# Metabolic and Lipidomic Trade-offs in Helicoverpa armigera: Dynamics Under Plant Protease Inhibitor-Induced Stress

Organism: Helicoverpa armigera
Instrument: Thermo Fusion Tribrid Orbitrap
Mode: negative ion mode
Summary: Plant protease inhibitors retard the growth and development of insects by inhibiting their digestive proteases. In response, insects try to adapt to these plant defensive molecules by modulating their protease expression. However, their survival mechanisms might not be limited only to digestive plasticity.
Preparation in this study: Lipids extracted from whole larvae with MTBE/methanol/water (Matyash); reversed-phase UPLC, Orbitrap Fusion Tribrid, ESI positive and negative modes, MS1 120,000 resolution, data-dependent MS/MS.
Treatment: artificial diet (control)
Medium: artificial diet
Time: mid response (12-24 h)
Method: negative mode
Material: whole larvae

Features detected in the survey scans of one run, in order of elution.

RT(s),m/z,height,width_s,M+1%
754,655.509,2.4e4,7,-
754,755.539,2.1e4,12,-
754,980.585,1.9e4,16,54
754,1163.747,1.8e4,36,-
754,934.539,1.4e4,21,-
754,882.587,1.3e4,14,-
754,949.520,1.2e4,34,-
754,957.615,1.1e4,16,-
754,1016.502,9.7e3,11,-
754,1162.513,9.7e3,59,-
757,646.556,9.5e4,12,36
757,960.554,5.6e4,39,45
757,840.574,4.9e4,14,-
757,724.573,4.3e4,14,52
757,846.667,4.1e4,16,-
757,671.559,3.8e4,27,-
757,814.551,3.6e4,18,50
757,610.578,3.0e4,14,43
757,616.545,1.9e4,11,-
759,855.709,1.3e4,29,-
761,700.612,5.1e4,16,38
761,634.579,2.7e4,12,51
761,882.539,1.6e4,25,-
761,685.576,1.0e4,11,-
763,650.574,7.9e4,12,46
763,670.556,6.8e4,14,-
763,658.556,5.7e4,16,43
763,748.573,4.5e4,18,46
763,780.593,4.4e4,14,55
763,736.572,3.6e4,14,43
763,976.738,3.4e4,18,64
763,1002.754,3.2e4,16,70
763,631.545,2.6e4,14,-
763,707.565,1.9e4,11,-
763,723.525,1.1e4,11,-
763,956.729,1.0e4,12,-
764,901.626,5.4e4,16,52
764,801.521,2.6e4,20,-
764,866.590,2.5e4,16,47
764,833.564,2.2e4,18,-
764,451.453,1.4e4,11,-
764,950.526,9.9e3,29,-
766,874.580,8.3e4,20,51
766,755.516,1.1e4,16,64
766,495.443,1.1e4,9,-
766,710.596,1.1e4,21,-
766,886.752,9.3e3,13,-
768,822.581,9.7e4,20,46
768,768.592,8.2e4,14,50
768,913.627,7.2e4,20,59
768,527.448,6.3e4,14,43
768,706.562,3.5e4,14,-
768,942.567,3.0e4,20,43
768,744.592,3.0e4,16,-
768,832.571,2.4e4,18,51
768,969.614,1.3e4,23,72
768,208.152,1.1e4,18,-
768,666.605,9.4e3,16,-
770,1104.558,6.4e4,36,58
770,890.568,5.7e4,14,55
770,794.604,2.3e4,7,-
770,737.595,1.9e4,13,-
770,709.580,1.5e4,30,-
770,1190.770,1.5e4,34,-
770,1010.554,1.2e4,20,-
770,1049.602,1.2e4,16,-
770,836.578,1.1e4,16,-
771,815.629,9.8e4,18,44
771,884.601,4.1e4,22,55
771,958.557,3.6e4,16,49
771,660.571,3.5e4,14,47
771,861.588,3.3e4,22,45
771,981.614,2.6e4,20,51
771,1172.545,2.6e4,40,52
771,929.576,1.9e4,22,53
771,1143.567,1.6e4,25,58
771,1094.530,1.5e4,40,-
771,997.563,1.3e4,23,-
771,706.600,1.2e4,36,-
771,952.587,1.2e4,31,68
773,630.561,6.1e4,16,47
773,716.598,6.0e4,16,35
773,793.601,5.1e4,20,56
773,714.627,4.8e4,13,46
773,743.606,3.9e4,20,-
773,817.579,2.1e4,14,71
773,708.578,1.8e4,14,-
773,786.602,1.4e4,18,-
773,824.618,1.3e4,25,-
773,624.593,1.2e4,14,-
775,694.600,5.1e4,14,42
775,770.608,3.7e4,14,59
775,636.594,3.5e4,11,-
775,1075.579,2.7e4,27,54
775,738.586,2.7e4,11,36
775,1028.541,2.5e4,45,60
775,952.628,2.1e4,23,-
775,1026.543,2.0e4,25,-
775,1096.529,1.9e4,43,-
777,1007.591,5.5e4,25,60
777,952.738,4.3e4,16,66
777,849.599,2.5e4,36,-
777,631.508,2.0e4,13,-
779,641.537,3.9e4,11,38
779,724.611,3.2e4,22,44
779,857.611,1.9e4,16,-
779,883.617,1.7e4,18,-
780,994.599,9.2e4,22,52
780,835.655,6.3e4,18,52
780,931.725,4.0e4,13,63
780,744.609,1.5e4,23,-
780,812.618,1.3e4,13,-
780,951.726,1.3e4,36,-
780,895.552,9.4e3,72,-
780,639.596,9.3e3,9,-
782,826.595,7.6e4,16,49
782,978.754,5.7e4,16,64
782,1062.586,5.0e4,23,63
782,850.595,4.9e4,14,59
782,894.582,3.3e4,14,46
782,1130.573,2.9e4,27,66
782,918.583,2.2e4,14,47
782,642.560,1.8e4,18,55
782,916.584,1.8e4,20,72
782,962.568,1.8e4,14,60
782,903.640,1.6e4,32,-
782,1164.516,1.3e4,40,-
782,1030.555,1.2e4,20,-
784,754.657,6.8e4,14,51
784,1004.769,5.3e4,14,63
784,848.596,3.3e4,20,-
784,949.728,3.2e4,27,-
784,443.248,1.6e4,11,-
784,1198.561,1.6e4,22,-
784,984.570,1.5e4,23,89
786,708.615,8.2e4,14,43
786,873.628,6.0e4,33,54
786,1009.604,1.5e4,29,-
786,947.712,1.5e4,16,91
786,868.605,1.4e4,11,-
786,744.629,1.2e4,24,72
786,1077.591,1.0e4,22,-
788,740.642,8.6e4,13,53
788,696.615,8.6e4,14,51
788,800.618,5.6e4,13,-
788,752.602,3.6e4,13,48
788,941.616,3.4e4,33,45
788,698.632,3.0e4,24,54
788,644.576,2.6e4,13,44
788,698.586,1.4e4,13,-
788,725.650,1.3e4,7,-
788,1052.558,1.1e4,24,72
788,563.466,9.5e3,9,-
789,674.587,9.3e4,14,44
789,915.642,6.8e4,15,42
789,784.623,5.6e4,15,52
789,718.613,2.5e4,13,51
789,730.613,1.4e4,13,54
789,739.610,1.2e4,11,-
789,852.608,1.1e4,20,-
789,850.663,1.1e4,13,-
789,678.605,1.0e4,11,-
789,1187.593,9.5e3,11,-
791,656.575,6.3e4,11,46
791,983.630,3.3e4,16,50
791,701.605,2.7e4,20,-
791,686.587,2.2e4,11,52
791,780.581,1.4e4,7,-
791,734.592,1.2e4,9,-
793,388.118,1.9e4,112,-
793,1051.618,1.9e4,15,53
793,829.552,1.6e4,11,62
795,826.633,6.0e4,15,53
795,765.625,3.2e4,13,54
795,820.608,2.1e4,20,53
795,909.741,1.9e4,9,-
795,894.620,1.3e4,13,-
795,311.169,1.3e4,112,-
795,310.931,1.1e4,89,-
797,768.673,3.1e4,13,67
797,914.610,3.0e4,16,43
797,953.619,2.5e4,16,50
797,950.731,2.3e4,31,-
797,954.754,2.0e4,11,-
797,925.729,1.7e4,13,81
797,982.596,1.6e4,16,-
797,859.653,1.4e4,15,-
797,833.383,9.8e3,9,-
799,980.769,7.9e4,16,70
799,738.662,4.5e4,13,37
799,658.592,4.1e4,13,46
799,341.109,4.0e4,104,-
799,700.602,3.6e4,13,-
799,951.744,2.9e4,15,-
799,886.634,2.4e4,18,-
799,923.712,2.0e4,16,58
799,988.771,1.1e4,11,65
799,736.608,1.1e4,9,-
801,712.647,6.0e4,16,48
801,742.658,3.8e4,13,53
801,1021.606,1.6e4,18,-
801,325.184,1.4e4,94,-
801,1048.756,1.3e4,15,-
801,702.618,1.1e4,20,-
801,1101.594,9.3e3,22,-
802,680.620,6.3e4,13,50
802,1006.784,4.7e4,16,74
802,897.631,4.7e4,22,55
802,659.539,3.1e4,7,35
802,236.105,1.9e4,124,-
802,692.620,9.5e3,18,-
804,455.102,4.9e4,85,21
804,965.619,2.3e4,20,40
804,669.568,2.3e4,9,-
804,1033.606,1.3e4,20,-
804,740.847,1.1e4,33,-
806,309.171,4.4e4,143,23
806,917.654,1.5e4,31,50
806,693.583,1.4e4,11,-
806,265.148,1.3e4,92,-
808,849.671,6.4e4,18,52
808,783.630,5.0e4,11,-
808,521.914,3.9e4,69,-
808,782.688,3.1e4,12,51
808,468.897,2.8e4,71,-
808,739.640,1.5e4,11,-
808,910.616,1.1e4,43,-
808,403.306,1.0e4,118,-
808,851.617,9.9e3,11,-
809,385.939,4.0e4,71,-
809,446.906,1.8e4,76,-
809,378.918,1.8e4,73,-
809,377.086,1.6e4,73,-
809,650.869,1.1e4,33,-
809,707.599,9.5e3,12,-
811,819.660,5.7e4,16,54
811,682.636,3.4e4,12,47
811,872.640,2.0e4,22,46
811,725.876,1.6e4,34,-
811,752.678,1.6e4,12,51
811,514.893,1.5e4,69,-
811,591.077,1.2e4,67,-
811,810.639,1.1e4,11,-
813,580.865,4.7e4,67,-
813,724.646,2.9e4,25,50
813,523.089,2.1e4,73,-
813,491.359,1.6e4,89,-
813,964.772,1.4e4,14,-
813,746.644,1.3e4,14,-
813,873.671,1.3e4,18,-
813,908.777,1.1e4,25,-
815,694.636,8.5e4,12,43
815,377.273,4.1e4,96,23
815,523.509,4.0e4,13,38
815,756.673,3.7e4,12,56
815,860.847,3.5e4,36,22
815,726.663,2.5e4,14,47
815,767.641,2.4e4,11,-
815,861.670,1.9e4,12,-
815,918.806,1.8e4,33,-
815,785.646,1.6e4,9,-
815,684.606,1.6e4,9,-
815,405.203,1.3e4,60,-
815,492.821,1.2e4,54,-
815,990.787,1.1e4,14,73
817,782.831,5.3e4,33,13
817,434.862,3.4e4,62,-
817,401.925,3.0e4,65,-
817,982.784,2.3e4,14,63
817,774.799,1.9e4,16,-
817,582.881,1.3e4,45,-
817,375.910,1.3e4,59,-
817,526.855,1.2e4,55,-
817,560.808,1.2e4,50,-
817,594.843,1.1e4,54,-
817,255.160,9.6e3,108,-
817,938.775,9.3e3,12,-
818,714.844,7.6e4,36,14
818,512.878,6.3e4,65,-
818,850.819,3.2e4,33,-
818,537.900,2.6e4,52,-
818,672.859,1.6e4,36,-
818,840.790,1.6e4,27,-
818,458.868,1.4e4,22,-
818,852.816,1.1e4,31,-
818,796.704,1.1e4,7,-
818,986.794,1.1e4,31,-
820,792.860,6.4e4,38,18
820,1008.800,5.2e4,14,58
820,568.840,4.7e4,52,-
820,636.828,4.2e4,27,13
820,502.850,3.5e4,56,-
820,704.815,3.2e4,33,-
820,928.835,2.4e4,33,-
820,772.803,2.4e4,33,-
820,604.872,2.2e4,65,-
820,706.812,2.2e4,29,-
820,828.649,1.4e4,13,-
820,391.897,1.3e4,62,-
820,628.796,1.3e4,27,-
820,673.876,1.1e4,33,-
820,595.859,1.1e4,46,-
820,662.830,1.1e4,43,-
820,626.799,1.1e4,39,-
820,842.787,1.0e4,29,-
820,964.792,1.0e4,16,-
820,821.632,1.0e4,22,-
822,899.647,5.3e4,22,-
822,500.853,5.2e4,65,-
822,696.652,4.9e4,13,52
822,770.688,2.4e4,11,64
822,967.634,2.0e4,25,55
822,1132.588,1.8e4,20,42
822,605.888,1.8e4,57,-
822,490.824,1.3e4,39,-
822,1035.621,1.3e4,13,54
822,728.633,1.1e4,6,-
822,1103.609,1.1e4,22,50
824,928.626,7.0e4,23,53
824,740.678,2.6e4,16,-
824,766.693,2.0e4,13,38
824,459.884,1.7e4,36,-
824,522.914,1.7e4,63,-
826,835.627,2.7e4,22,-
826,818.628,2.3e4,20,45
826,1064.601,2.2e4,22,75
826,708.651,2.0e4,15,44
827,996.613,2.9e4,27,59
827,900.650,2.5e4,22,-
827,850.611,1.2e4,23,-
829,312.973,1.1e4,95,-
831,755.677,9.3e3,13,-
833,794.622,6.1e4,13,69
835,432.865,5.5e4,60,-
835,710.667,2.1e4,11,44
835,752.678,1.6e4,11,47
835,992.804,1.5e4,12,79
835,754.694,1.5e4,14,-
835,980.618,1.3e4,21,72
835,439.888,1.3e4,82,-
835,558.811,1.2e4,16,-
836,844.644,8.4e4,23,48
836,570.837,3.2e4,52,-
836,722.667,2.9e4,14,51
836,784.704,2.5e4,9,43
836,333.938,2.5e4,68,-
836,912.631,2.3e4,17,50
836,443.897,1.6e4,67,31
836,928.834,1.3e4,11,-
836,1010.814,1.3e4,17,66
836,429.151,1.3e4,82,-
836,912.670,1.2e4,22,49
836,332.922,1.1e4,77,-
838,376.903,6.0e4,66,-
838,536.884,2.4e4,70,-
838,400.909,1.6e4,75,-
838,527.871,1.3e4,54,-
838,323.909,1.1e4,61,-
840,833.676,4.6e4,21,49
840,1022.629,2.2e4,21,56
840,249.964,1.8e4,64,-
840,1090.616,1.4e4,24,56
840,410.957,9.4e3,66,-
842,409.311,1.6e4,85,-
842,901.663,1.5e4,19,56
842,394.971,1.0e4,35,-
843,954.642,4.0e4,24,70
843,435.894,1.7e4,66,-
845,768.709,1.8e4,15,-
845,268.983,1.2e4,143,-
845,362.167,1.1e4,74,-
845,387.151,9.7e3,59,-
847,724.683,2.5e4,12,49
847,318.952,1.5e4,73,-
848,265.951,1.5e4,75,-
849,317.951,3.4e4,70,-
849,228.903,1.7e4,63,-
849,736.683,1.6e4,11,41
849,1132.681,1.3e4,12,59
850,444.891,6.9e4,66,-
850,364.878,4.5e4,61,-
850,366.875,2.7e4,59,-
850,299.919,1.9e4,78,-
850,341.146,1.6e4,95,-
850,230.900,1.4e4,9,-
850,371.901,1.3e4,85,-
850,783.708,1.1e4,11,-
850,769.712,1.0e4,15,-
852,507.876,1.3e4,69,-
852,845.675,1.0e4,19,-
853,296.890,4.0e4,55,-
853,298.887,3.1e4,57,-
853,469.913,3.1e4,70,-
853,511.885,1.8e4,63,-
853,386.940,1.4e4,67,-
853,462.959,1.0e4,62,-
853,422.836,1.0e4,10,-
853,367.052,9.6e3,67,-
853,872.771,9.5e3,7,51
855,361.163,4.8e4,88,-
